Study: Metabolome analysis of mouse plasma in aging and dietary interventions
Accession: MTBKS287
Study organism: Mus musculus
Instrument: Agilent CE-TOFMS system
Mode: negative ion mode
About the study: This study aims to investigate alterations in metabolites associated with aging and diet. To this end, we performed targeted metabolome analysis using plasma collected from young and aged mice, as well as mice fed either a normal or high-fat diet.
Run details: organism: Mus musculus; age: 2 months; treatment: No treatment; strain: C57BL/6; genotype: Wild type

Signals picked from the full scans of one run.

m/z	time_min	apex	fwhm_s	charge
61.208	4.71	2.4e3	4	-
58.766	4.72	4.3e3	8	-
123.993	4.72	2.0e3	15	-
118.787	4.72	1.6e3	6	-
121.650	4.72	1.6e3	6	-
122.112	4.73	1.4e3	5	-
120.626	4.74	3.2e3	5	-
60.274	4.76	5.5e3	5	-
94.016	4.76	4.9e3	134	-
92.403	4.76	2.6e3	5	-
180.087	4.76	1.5e3	460	-
60.532	4.77	3.8e3	6	-
61.112	4.77	2.8e3	5	-
60.708	4.78	3.1e3	7	-
62.024	4.78	2.4e3	5	-
121.855	4.78	1.4e3	7	-
106.025	4.79	2.1e3	21	-
77.023	4.79	1.6e3	10	-
94.996	4.79	1.5e3	13	-
60.817	4.80	2.9e3	5	-
61.140	4.80	2.7e3	4	-
118.691	4.80	1.6e3	6	-
124.036	4.81	2.7e3	13	-
72.997	4.81	1.3e3	7	-
60.627	4.83	3.4e3	5	-
60.953	4.84	2.4e3	4	-
121.381	4.84	1.8e3	6	-
120.702	4.86	3.0e3	6	-
120.203	4.87	6.8e3	3	-
58.669	4.87	3.9e3	5	-
61.217	4.87	2.4e3	6	-
61.290	4.87	2.3e3	12	-
120.843	4.88	2.6e3	5	-
121.541	4.89	1.7e3	4	-
121.624	4.89	1.6e3	4	-
59.954	4.90	7.4e3	7	-
61.272	4.90	2.1e3	6	-
118.400	4.90	2.0e3	5	-
61.796	4.90	1.5e3	6	-
120.964	4.91	2.5e3	5	-
